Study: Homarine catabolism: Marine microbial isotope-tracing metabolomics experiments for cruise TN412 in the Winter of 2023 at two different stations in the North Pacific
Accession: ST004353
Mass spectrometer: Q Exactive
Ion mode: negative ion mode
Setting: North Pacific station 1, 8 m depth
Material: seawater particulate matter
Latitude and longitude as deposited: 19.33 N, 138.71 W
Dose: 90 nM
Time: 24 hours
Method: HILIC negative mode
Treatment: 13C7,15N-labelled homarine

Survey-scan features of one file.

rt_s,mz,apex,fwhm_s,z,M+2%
503,96.959,7.5e4,9,-,-
503,126.030,6.9e4,29,-,-
503,156.939,6.3e4,43,-,-
503,226.073,5.9e4,25,-,-
503,110.071,4.8e4,28,-,-
503,139.975,4.4e4,6,-,-
504,149.071,5.0e4,20,-,-
504,222.078,4.6e4,8,-,-
505,80.024,4.8e4,10,-,-
505,61.006,4.6e4,8,-,-
506,119.043,7.9e4,20,-,-
509,96.044,6.7e4,60,-,-
509,231.100,5.4e4,25,-,-
509,146.024,5.3e4,29,-,-
509,181.073,4.3e4,11,-,-
509,171.138,4.3e4,33,-,-
510,69.008,2.8e5,6,-,-
510,74.024,2.2e5,56,-,-
510,178.073,6.1e4,55,-,-
510,137.054,6.0e4,19,-,-
510,93.028,6.0e4,13,-,-
510,100.003,4.6e4,43,-,-
510,179.093,4.3e4,14,-,-
511,89.023,1.0e5,30,-,-
512,61.017,2.9e5,9,-,-
512,61.027,7.6e4,44,-,-
514,61.017,2.0e5,13,-,-
514,139.016,9.3e4,11,-,-
514,79.956,5.8e4,15,-,-
514,83.032,5.0e4,23,-,-
514,239.140,4.6e4,24,-,-
514,222.911,4.6e4,7,-,-
515,71.013,8.2e4,19,-,-
516,73.016,8.6e4,30,-,-
516,61.036,6.4e4,6,-,-
516,115.014,6.0e4,19,-,-
517,99.019,2.5e5,24,-,-
517,111.019,2.1e5,13,-,-
517,201.078,1.7e5,31,-,-
517,135.030,1.7e5,54,-,-
